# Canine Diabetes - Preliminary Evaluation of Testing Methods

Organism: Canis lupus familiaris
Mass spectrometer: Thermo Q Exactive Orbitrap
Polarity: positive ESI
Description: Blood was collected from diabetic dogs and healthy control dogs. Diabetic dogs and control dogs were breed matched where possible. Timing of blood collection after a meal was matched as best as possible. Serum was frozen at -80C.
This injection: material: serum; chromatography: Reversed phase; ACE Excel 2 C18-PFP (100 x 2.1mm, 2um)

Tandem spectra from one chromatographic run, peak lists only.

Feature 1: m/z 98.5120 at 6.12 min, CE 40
<peaks>
56.965	7738
72.937	1488
77.999	449
79.018	1600
87.004	9999
88.023	1830
90.948	1056
96.009	1816
97.010	591
</peaks>

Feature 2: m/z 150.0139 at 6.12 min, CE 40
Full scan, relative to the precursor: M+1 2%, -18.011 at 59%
<peaks>
71.929	404
84.960	428
97.008	2047
99.003	4519
105.003	770
122.019	9999
125.961	675
128.020	898
150.014	5327
</peaks>

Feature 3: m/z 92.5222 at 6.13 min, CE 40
<peaks>
56.965	2124
58.961	1693
60.958	9999
71.029	1038
81.014	494
84.960	588
90.020	1074
</peaks>

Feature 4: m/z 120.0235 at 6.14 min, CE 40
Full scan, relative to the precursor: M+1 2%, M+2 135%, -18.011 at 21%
<peaks>
56.965	1265
61.040	2020
78.997	1632
84.960	2486
97.008	9999
120.023	7792
</peaks>

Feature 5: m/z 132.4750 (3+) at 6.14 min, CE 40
<peaks>
55.055	1305
58.066	9999
72.937	1914
85.089	3252
86.096	2085
90.948	1393
99.003	1100
122.019	1237
140.143	2120
157.169	1030
</peaks>

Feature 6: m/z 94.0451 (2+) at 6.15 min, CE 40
<peaks>
59.521	1898
68.527	1193
71.029	9999
71.530	1687
72.028	768
80.034	3737
80.535	723
100.024	427
</peaks>

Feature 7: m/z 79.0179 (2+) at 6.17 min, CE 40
<peaks>
56.965	9999
58.505	458
67.510	3537
76.515	4533
85.521	651
</peaks>

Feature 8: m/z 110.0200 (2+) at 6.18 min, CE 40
<peaks>
56.965	1061
67.510	597
76.515	906
79.018	785
87.004	9999
88.023	937
96.009	2361
97.010	595
113.963	2450
131.974	2284
</peaks>

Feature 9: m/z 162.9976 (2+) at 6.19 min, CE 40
<peaks>
56.965	1157
80.945	3479
84.960	8075
98.956	884
102.971	2231
116.966	9999
120.981	932
139.982	8603
</peaks>

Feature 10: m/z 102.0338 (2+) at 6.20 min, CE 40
<peaks>
56.965	9999
58.505	807
67.510	4231
76.515	5371
79.018	2654
85.521	858
88.023	3654
</peaks>

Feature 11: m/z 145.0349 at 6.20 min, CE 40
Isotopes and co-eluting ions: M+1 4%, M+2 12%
<peaks>
56.965	1100
78.997	548
84.960	6825
97.008	3003
99.003	431
102.970	1836
120.981	1034
122.019	9999
</peaks>

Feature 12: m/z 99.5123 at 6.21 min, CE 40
<peaks>
56.965	9999
72.937	629
77.013	554
79.018	2125
86.018	482
87.004	2495
88.023	2973
96.009	876
</peaks>

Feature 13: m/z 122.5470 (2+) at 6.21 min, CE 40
<peaks>
56.965	6640
58.505	828
67.510	3379
70.013	767
76.515	3686
79.018	7743
79.520	424
88.023	9999
88.525	419
97.029	1020
</peaks>

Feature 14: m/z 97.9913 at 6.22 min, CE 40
<peaks>
56.965	1139
72.937	1256
77.999	437
86.006	543
87.004	9999
90.948	1165
96.009	2074
</peaks>

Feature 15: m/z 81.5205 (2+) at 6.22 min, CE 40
<peaks>
56.965	9999
58.505	429
59.521	669
67.510	3767
71.029	1193
76.515	5663
85.521	1014
</peaks>

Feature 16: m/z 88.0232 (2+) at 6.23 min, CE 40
<peaks>
56.965	9999
58.505	420
67.510	3952
70.065	1144
76.515	5903
77.013	553
79.018	554
85.520	1496
88.023	616
</peaks>

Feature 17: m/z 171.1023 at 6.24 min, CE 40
<peaks>
109.074	1319
125.098	547
126.101	9999
</peaks>

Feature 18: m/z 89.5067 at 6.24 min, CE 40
<peaks>
56.965	9999
79.018	892
87.004	480
</peaks>

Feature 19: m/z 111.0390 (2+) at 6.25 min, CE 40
<peaks>
56.965	7323
67.510	3283
76.515	5458
79.018	3576
87.004	9999
88.023	5190
96.009	2495
97.009	3152
113.963	2593
131.974	2470
</peaks>

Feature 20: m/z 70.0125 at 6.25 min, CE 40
<peaks>
52.538	560
56.965	9999
67.510	4181
</peaks>

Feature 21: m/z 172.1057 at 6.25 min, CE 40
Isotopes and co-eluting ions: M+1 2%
<peaks>
109.074	1451
126.101	9999
</peaks>

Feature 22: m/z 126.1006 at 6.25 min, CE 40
<peaks>
56.965	2146
84.960	8583
97.074	521
99.090	795
102.970	1817
109.074	5126
120.981	643
126.101	9999
</peaks>

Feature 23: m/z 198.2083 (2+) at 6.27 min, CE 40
<peaks>
58.065	9999
125.002	462
140.143	2890
174.984	489
256.274	1171
</peaks>

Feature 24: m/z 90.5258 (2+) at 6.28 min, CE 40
<peaks>
56.965	9999
58.505	811
67.510	4326
76.515	4797
79.018	751
85.521	921
88.023	1261
</peaks>

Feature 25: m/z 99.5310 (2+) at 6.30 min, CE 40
<peaks>
56.965	9999
67.510	4821
76.515	5605
79.018	2053
85.520	1539
87.004	3357
88.023	2876
97.010	1100
113.964	2143
131.974	1188
</peaks>

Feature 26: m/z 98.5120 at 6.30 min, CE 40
<peaks>
56.965	6830
72.937	1495
77.999	441
79.018	1382
87.004	9999
88.004	424
88.023	1754
90.948	1186
96.009	2340
97.010	436
</peaks>

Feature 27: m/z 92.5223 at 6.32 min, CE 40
<peaks>
56.965	1505
58.961	1235
60.958	9999
71.029	504
90.020	1339
</peaks>

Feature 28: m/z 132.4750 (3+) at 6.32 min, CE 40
<peaks>
56.965	4392
58.066	9999
72.937	5805
85.089	2939
86.096	5722
90.948	3918
97.009	2561
109.005	2433
122.019	3757
140.143	2375
</peaks>

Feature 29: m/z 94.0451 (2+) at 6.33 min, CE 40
<peaks>
59.521	1842
68.527	1315
71.029	9999
71.530	1222
72.028	738
80.034	3813
80.535	597
</peaks>

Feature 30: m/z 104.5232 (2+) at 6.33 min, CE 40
<peaks>
56.965	4240
58.065	3174
60.958	9999
67.510	1460
69.506	4914
76.515	1329
78.512	6362
81.014	2417
84.959	2002
90.020	3906
</peaks>

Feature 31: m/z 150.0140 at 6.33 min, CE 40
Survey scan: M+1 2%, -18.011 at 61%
<peaks>
71.929	858
78.997	448
97.008	2295
99.003	5468
105.003	946
118.035	451
122.019	9999
125.961	936
128.019	1019
150.014	5629
</peaks>

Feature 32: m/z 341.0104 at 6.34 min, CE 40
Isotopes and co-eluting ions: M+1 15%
<peaks>
56.965	3918
182.997	1614
199.999	4655
201.007	9999
210.226	973
219.017	3156
276.965	1094
282.098	899
294.978	1242
</peaks>

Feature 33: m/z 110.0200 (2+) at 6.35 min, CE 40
<peaks>
56.965	1035
67.510	523
76.515	758
79.018	690
87.004	9999
88.023	857
96.009	2258
97.009	545
113.963	2441
131.974	2273
</peaks>

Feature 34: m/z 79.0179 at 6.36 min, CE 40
<peaks>
56.965	9999
67.510	3637
76.515	4155
</peaks>

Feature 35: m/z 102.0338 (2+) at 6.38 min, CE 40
<peaks>
56.965	9999
58.505	795
67.510	4292
76.515	5746
79.018	2737
85.521	732
88.023	3945
</peaks>

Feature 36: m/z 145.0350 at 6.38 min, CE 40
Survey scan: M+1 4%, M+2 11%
<peaks>
56.965	857
78.997	638
84.960	5580
97.008	3051
102.970	1313
120.981	748
122.019	9999
</peaks>

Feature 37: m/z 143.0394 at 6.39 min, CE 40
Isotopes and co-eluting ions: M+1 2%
<peaks>
56.965	1365
84.960	9999
97.008	1637
102.970	2641
120.023	2187
120.981	1415
</peaks>

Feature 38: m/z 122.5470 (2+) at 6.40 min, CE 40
<peaks>
56.965	8168
58.505	840
67.510	3877
70.013	612
76.515	4331
79.018	8236
85.521	583
88.023	9999
88.525	417
97.029	764
</peaks>

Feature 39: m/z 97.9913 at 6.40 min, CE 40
<peaks>
56.965	1200
72.937	1637
77.999	469
86.006	665
87.004	9999
90.948	1179
96.009	2380
</peaks>

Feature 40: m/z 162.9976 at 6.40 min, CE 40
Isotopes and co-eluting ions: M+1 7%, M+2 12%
<peaks>
56.965	992
80.945	3181
84.960	6894
98.956	940
102.970	1484
116.966	9999
120.981	871
139.982	6298
</peaks>

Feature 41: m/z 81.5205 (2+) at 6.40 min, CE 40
<peaks>
56.965	9999
58.505	518
59.521	611
67.510	3884
71.029	1022
76.515	5200
85.520	1011
88.023	484
</peaks>

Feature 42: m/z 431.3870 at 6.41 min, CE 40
<peaks>
58.065	9999
116.858	1406
319.841	1461
395.410	2207
</peaks>

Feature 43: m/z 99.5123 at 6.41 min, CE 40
<peaks>
56.965	9999
72.937	1014
77.013	594
79.018	1809
86.018	595
87.004	3188
88.023	2993
96.009	886
97.009	662
</peaks>

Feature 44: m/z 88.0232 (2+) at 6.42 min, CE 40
<peaks>
56.965	9999
60.045	412
67.510	2937
70.065	1643
76.515	4787
77.013	600
79.018	407
85.521	910
88.023	864
</peaks>

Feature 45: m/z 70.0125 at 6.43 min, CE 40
<peaks>
56.965	9999
67.510	3254
</peaks>

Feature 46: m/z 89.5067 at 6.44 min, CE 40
<peaks>
56.965	9999
79.018	984
87.004	552
</peaks>

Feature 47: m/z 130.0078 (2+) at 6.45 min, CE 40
<peaks>
71.929	1027
87.004	9999
96.009	2754
97.008	5463
98.512	1040
113.964	1103
120.023	1122
125.961	1195
131.974	2364
190.962	1395
</peaks>

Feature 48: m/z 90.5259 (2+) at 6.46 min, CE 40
<peaks>
56.965	9999
58.505	734
67.510	4130
76.515	4858
79.018	805
85.521	884
88.023	1131
</peaks>

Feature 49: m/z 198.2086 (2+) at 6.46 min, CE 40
<peaks>
58.065	9999
125.002	1023
140.143	2700
174.985	1119
256.275	1101
</peaks>

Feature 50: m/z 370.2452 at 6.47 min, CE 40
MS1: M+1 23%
<peaks>
84.911	517
94.076	525
124.087	9999
296.707	595
</peaks>

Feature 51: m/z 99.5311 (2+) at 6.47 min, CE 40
<peaks>
56.965	9999
67.510	3698
76.515	6127
77.013	1157
79.018	2101
85.520	2158
87.004	3720
88.023	3076
113.964	2106
131.974	1203
</peaks>

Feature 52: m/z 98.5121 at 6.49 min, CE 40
<peaks>
56.965	6860
72.937	1750
77.999	474
79.018	1113
87.004	9999
88.023	1889
90.948	1304
96.009	2627
97.010	603
</peaks>

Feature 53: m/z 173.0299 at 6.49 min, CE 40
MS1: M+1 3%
<peaks>
71.929	1672
90.903	4531
97.008	1251
99.003	4697
107.951	1272
122.019	9999
125.960	1858
148.977	2688
149.940	1982
150.014	6508
</peaks>

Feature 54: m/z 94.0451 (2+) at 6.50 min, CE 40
<peaks>
59.521	2245
68.527	1511
71.029	9999
71.530	1179
72.028	614
80.034	5102
80.535	616
</peaks>

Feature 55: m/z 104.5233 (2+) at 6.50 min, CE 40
<peaks>
56.965	3073
58.065	1470
60.958	9999
69.506	3759
76.515	1489
78.512	5087
81.014	2578
84.960	1286
90.020	3188
91.010	1148
</peaks>

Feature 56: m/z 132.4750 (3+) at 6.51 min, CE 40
<peaks>
58.065	7817
72.937	9999
86.096	8603
88.004	4799
88.023	3896
90.948	5864
97.009	5663
98.007	5180
99.003	4975
122.019	5776
</peaks>

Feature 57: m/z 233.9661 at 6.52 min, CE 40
<peaks>
58.066	9999
84.960	3586
124.064	1960
130.851	2019
</peaks>

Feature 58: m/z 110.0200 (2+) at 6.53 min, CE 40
<peaks>
56.965	705
72.937	456
76.515	471
77.999	478
87.004	9999
87.506	493
88.023	510
96.009	2208
113.963	2834
131.974	2090
</peaks>

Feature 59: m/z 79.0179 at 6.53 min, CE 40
<peaks>
56.965	9999
67.510	3986
76.515	4331
</peaks>

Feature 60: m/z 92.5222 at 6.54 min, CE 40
<peaks>
56.965	1527
58.961	1771
59.961	449
60.958	9999
81.014	591
90.020	653
</peaks>

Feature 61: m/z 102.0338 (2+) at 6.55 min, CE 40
<peaks>
56.965	9999
58.505	925
67.510	4550
76.515	5727
79.018	2646
85.521	787
88.023	3701
</peaks>

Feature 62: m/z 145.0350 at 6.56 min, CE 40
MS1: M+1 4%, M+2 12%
<peaks>
56.965	768
78.997	510
84.960	4326
97.008	2834
102.970	1171
120.981	552
122.019	9999
</peaks>

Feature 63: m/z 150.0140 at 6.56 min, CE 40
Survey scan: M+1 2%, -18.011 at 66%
<peaks>
71.929	1052
97.008	1913
99.003	4482
100.024	508
105.003	1074
122.019	9999
125.961	1100
128.019	1063
150.014	5751
</peaks>

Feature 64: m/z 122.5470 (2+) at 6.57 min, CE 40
<peaks>
56.965	8891
58.505	901
67.510	4277
70.013	633
76.515	4375
79.018	8456
85.521	610
88.023	9999
97.029	729
</peaks>

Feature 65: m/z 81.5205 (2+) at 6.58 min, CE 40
<peaks>
56.965	9999
58.505	426
59.521	736
67.510	4052
71.029	1158
76.515	5722
85.521	982
</peaks>

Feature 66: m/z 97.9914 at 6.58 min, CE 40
<peaks>
56.965	1366
72.937	1534
86.006	569
87.004	9999
90.948	1235
96.009	1759
</peaks>

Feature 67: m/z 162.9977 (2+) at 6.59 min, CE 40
<peaks>
56.965	617
80.945	3564
84.960	6635
98.956	1284
102.970	1561
116.966	9999
120.981	434
138.985	493
139.982	8290
140.030	1265
</peaks>

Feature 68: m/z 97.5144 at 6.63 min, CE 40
<peaks>
56.965	3122
72.937	1658
77.999	590
86.006	1194
87.004	9999
90.948	1174
96.009	1820
</peaks>

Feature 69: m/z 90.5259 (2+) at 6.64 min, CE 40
<peaks>
56.965	9999
58.505	850
67.510	4189
76.515	5273
79.018	611
85.521	696
88.023	1080
</peaks>

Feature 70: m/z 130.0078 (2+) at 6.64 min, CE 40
<peaks>
87.004	9999
88.953	865
96.009	3293
97.008	3415
98.512	1466
113.964	1914
125.961	1089
131.974	2230
172.952	824
190.962	953
</peaks>

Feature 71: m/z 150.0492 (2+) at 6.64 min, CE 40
<peaks>
56.965	1035
97.008	1617
99.003	4431
100.024	875
105.003	506
118.035	857
122.019	9999
128.019	1090
146.030	1061
</peaks>

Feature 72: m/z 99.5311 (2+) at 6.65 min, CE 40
<peaks>
56.965	9999
58.505	845
67.510	4387
76.515	6264
79.018	1400
85.521	1512
87.004	4296
88.023	3357
113.963	2064
131.974	1161
</peaks>

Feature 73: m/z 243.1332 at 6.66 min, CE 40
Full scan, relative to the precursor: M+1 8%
<peaks>
72.303	5761
82.169	6557
84.081	9999
86.648	6088
106.597	5771
164.368	6240
179.118	7162
</peaks>

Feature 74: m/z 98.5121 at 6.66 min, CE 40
<peaks>
56.965	6381
72.937	1894
77.999	479
79.018	840
87.004	9999
88.023	2077
90.948	1100
96.010	3005
</peaks>

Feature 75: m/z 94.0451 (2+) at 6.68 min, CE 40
<peaks>
59.521	2220
68.526	1221
71.029	9999
71.530	1337
72.028	804
80.034	3955
80.535	454
</peaks>

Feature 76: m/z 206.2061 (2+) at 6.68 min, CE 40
<peaks>
58.065	9999
74.060	2143
140.143	2732
256.273	415
272.270	1322
</peaks>

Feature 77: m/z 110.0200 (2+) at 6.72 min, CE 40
<peaks>
56.965	651
72.937	435
76.515	667
87.004	9999
87.506	499
88.023	599
96.009	2873
97.010	482
113.963	2978
131.974	2450
</peaks>

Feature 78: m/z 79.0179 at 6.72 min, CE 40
<peaks>
56.965	9999
58.505	464
67.510	3567
76.515	4682
</peaks>

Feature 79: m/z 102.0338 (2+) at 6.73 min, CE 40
<peaks>
56.965	9999
58.505	954
67.510	4277
76.515	5346
79.018	2895
85.521	948
88.023	3635
</peaks>

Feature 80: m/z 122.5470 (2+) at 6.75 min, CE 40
<peaks>
56.965	9530
58.505	951
67.510	4550
70.013	829
76.515	4738
79.018	9159
79.520	410
85.521	669
88.023	9999
97.029	799
</peaks>

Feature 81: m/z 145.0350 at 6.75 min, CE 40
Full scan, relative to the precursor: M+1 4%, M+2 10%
<peaks>
56.965	581
72.081	486
78.997	691
84.960	3906
97.008	2695
99.003	448
100.112	1108
102.971	900
120.981	534
122.019	9999
</peaks>

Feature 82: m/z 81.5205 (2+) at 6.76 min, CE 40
<peaks>
56.965	9999
58.505	406
59.521	476
67.510	3969
71.029	793
76.515	5434
85.520	714
</peaks>

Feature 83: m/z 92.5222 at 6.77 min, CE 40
<peaks>
56.965	893
58.961	881
59.961	435
60.958	9999
81.014	472
90.020	452
</peaks>

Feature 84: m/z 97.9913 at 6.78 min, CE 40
<peaks>
56.965	1413
72.937	1836
77.999	445
86.006	593
87.004	9999
90.948	1363
96.009	2148
</peaks>

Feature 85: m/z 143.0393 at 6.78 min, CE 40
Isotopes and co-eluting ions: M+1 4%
<peaks>
56.965	1969
78.997	451
79.018	1839
84.960	9999
88.023	1650
97.008	2170
102.970	2549
120.023	3191
120.981	1598
</peaks>

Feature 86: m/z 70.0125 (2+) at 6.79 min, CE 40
<peaks>
56.902	1177
56.965	9999
67.510	4805
74.778	1112
75.195	1179
76.515	2848
</peaks>

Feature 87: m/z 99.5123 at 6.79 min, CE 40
<peaks>
56.965	9999
60.045	443
72.937	1164
79.018	1727
87.004	3549
88.023	3203
90.948	575
96.009	639
</peaks>

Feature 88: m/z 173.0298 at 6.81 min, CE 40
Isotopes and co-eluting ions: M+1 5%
<peaks>
71.929	1312
89.940	1373
90.903	3271
97.008	1047
99.003	4018
122.019	9999
125.961	1915
148.977	2939
149.940	2040
150.014	6435
</peaks>

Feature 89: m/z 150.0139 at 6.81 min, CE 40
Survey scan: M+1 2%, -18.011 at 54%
<peaks>
68.952	1208
97.008	1892
99.003	5322
100.024	710
105.003	621
107.950	663
122.019	9999
125.961	1865
128.019	1365
150.014	5517
</peaks>

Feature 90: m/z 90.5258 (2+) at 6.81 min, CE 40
<peaks>
56.965	9999
58.505	690
67.510	4655
76.515	6030
79.018	848
85.521	942
88.023	1211
</peaks>

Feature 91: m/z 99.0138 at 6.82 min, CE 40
<peaks>
56.965	9999
72.937	1245
79.018	1930
87.004	6650
88.023	2761
96.009	1952
</peaks>

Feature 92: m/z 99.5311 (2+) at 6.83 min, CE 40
<peaks>
56.965	9999
67.510	3786
76.515	6137
77.013	1100
79.018	2168
85.521	2062
87.004	4204
88.023	4135
113.963	2182
131.974	1299
</peaks>

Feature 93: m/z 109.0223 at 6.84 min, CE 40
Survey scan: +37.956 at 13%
<peaks>
72.937	496
77.999	471
86.007	991
87.004	9999
90.948	407
96.009	2571
</peaks>

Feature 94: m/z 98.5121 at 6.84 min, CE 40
<peaks>
56.965	7861
72.937	1543
77.999	549
79.018	1380
87.004	9999
88.023	1418
90.948	1367
96.010	3147
</peaks>

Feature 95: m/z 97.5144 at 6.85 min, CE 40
<peaks>
56.050	1521
56.965	3066
72.937	1544
86.006	731
87.004	9999
90.948	1147
95.012	720
96.009	2419
</peaks>

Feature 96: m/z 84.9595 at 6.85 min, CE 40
<peaks>
56.050	9999
56.965	9147
57.070	1659
68.024	1601
84.960	4750
</peaks>

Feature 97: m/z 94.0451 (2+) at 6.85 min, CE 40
<peaks>
59.521	2114
68.527	1501
71.029	9999
71.530	1409
72.028	701
80.034	5829
80.535	812
81.033	441
100.024	447
</peaks>

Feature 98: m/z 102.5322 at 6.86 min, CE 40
<peaks>
56.965	9999
79.018	2254
88.023	3222
97.029	401
</peaks>

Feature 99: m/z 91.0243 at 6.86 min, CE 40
<peaks>
56.965	9999
79.018	759
88.023	739
</peaks>

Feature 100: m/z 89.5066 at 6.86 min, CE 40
<peaks>
56.965	9999
79.018	943
87.004	544
</peaks>

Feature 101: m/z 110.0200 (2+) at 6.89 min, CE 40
<peaks>
56.965	638
72.937	513
76.515	489
77.999	507
87.004	9999
87.506	562
88.023	559
96.009	2502
113.963	3130
131.974	2262
</peaks>

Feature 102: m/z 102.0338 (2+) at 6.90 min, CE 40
<peaks>
56.965	9999
58.505	1066
67.510	4616
76.515	5488
79.018	2641
85.521	865
88.023	3564
97.028	473
</peaks>

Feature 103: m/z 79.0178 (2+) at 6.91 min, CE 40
<peaks>
56.965	9999
58.505	574
67.510	4047
76.515	4609
85.520	543
88.023	416
</peaks>

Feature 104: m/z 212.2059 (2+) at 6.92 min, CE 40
<peaks>
58.065	9999
84.960	1224
88.952	502
123.117	995
140.143	1487
284.269	2636
</peaks>

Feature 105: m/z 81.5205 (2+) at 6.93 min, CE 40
<peaks>
56.965	9999
58.505	493
59.521	803
67.510	4201
71.029	1041
76.515	5234
85.521	624
</peaks>

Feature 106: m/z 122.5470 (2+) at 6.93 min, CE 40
<peaks>
56.965	8964
58.505	980
67.510	4487
70.013	804
76.515	4394
79.018	8837
85.521	481
88.023	9999
88.525	431
97.029	746
</peaks>

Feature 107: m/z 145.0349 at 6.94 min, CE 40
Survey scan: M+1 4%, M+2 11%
<peaks>
56.965	665
78.997	787
84.960	3491
97.008	3078
99.003	496
102.970	900
120.981	538
121.966	792
122.019	9999
</peaks>

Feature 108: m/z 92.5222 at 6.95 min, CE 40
<peaks>
56.965	884
58.961	881
60.958	9999
71.029	441
81.014	935
90.020	884
</peaks>

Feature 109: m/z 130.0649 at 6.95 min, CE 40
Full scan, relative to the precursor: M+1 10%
<peaks>
103.054	121
130.065	9999
</peaks>

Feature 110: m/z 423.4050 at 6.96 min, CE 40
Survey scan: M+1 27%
<peaks>
58.065	9999
140.143	6249
328.927	1636
343.700	1489
423.407	7363
</peaks>

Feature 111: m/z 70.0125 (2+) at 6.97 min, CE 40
<peaks>
56.965	9999
59.697	1021
67.510	1754
68.049	1091
76.515	1363
78.796	1027
81.250	1045
85.520	1234
105.723	1056
118.529	1030
</peaks>

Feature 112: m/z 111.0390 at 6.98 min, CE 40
<peaks>
56.965	6264
72.937	1240
77.013	1104
79.018	1911
86.018	709
87.004	9999
88.004	1965
88.023	2744
96.009	3715
97.009	1809
</peaks>

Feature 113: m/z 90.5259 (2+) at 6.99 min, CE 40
<peaks>
56.965	9999
58.505	839
67.510	4704
76.515	5864
79.018	705
85.520	1045
88.023	1043
</peaks>

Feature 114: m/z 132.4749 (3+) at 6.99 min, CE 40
<peaks>
72.937	4606
76.515	4392
85.520	4978
86.096	4707
88.004	7035
88.023	5004
89.002	5112
97.010	9999
98.007	9853
122.019	5336
</peaks>

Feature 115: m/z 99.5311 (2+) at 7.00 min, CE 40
<peaks>
56.965	9999
67.510	4130
76.515	5522
79.018	1849
85.520	2198
87.004	3674
88.023	3076
96.009	1459
113.964	1949
131.974	1478
</peaks>

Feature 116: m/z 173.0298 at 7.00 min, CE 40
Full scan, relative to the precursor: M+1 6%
<peaks>
71.929	1549
90.903	3225
97.008	1323
99.003	4379
107.950	1411
122.019	9999
125.961	2474
148.977	3945
149.940	1847
150.014	7753
</peaks>

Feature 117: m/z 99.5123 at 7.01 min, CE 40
<peaks>
56.965	9999
72.937	993
79.018	1686
87.004	3462
88.023	3364
96.009	1291
97.010	1081
</peaks>

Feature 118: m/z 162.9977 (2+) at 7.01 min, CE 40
<peaks>
80.945	3652
84.960	5234
98.956	1700
102.970	1518
115.970	561
116.966	9999
139.982	9008
140.030	1826
</peaks>
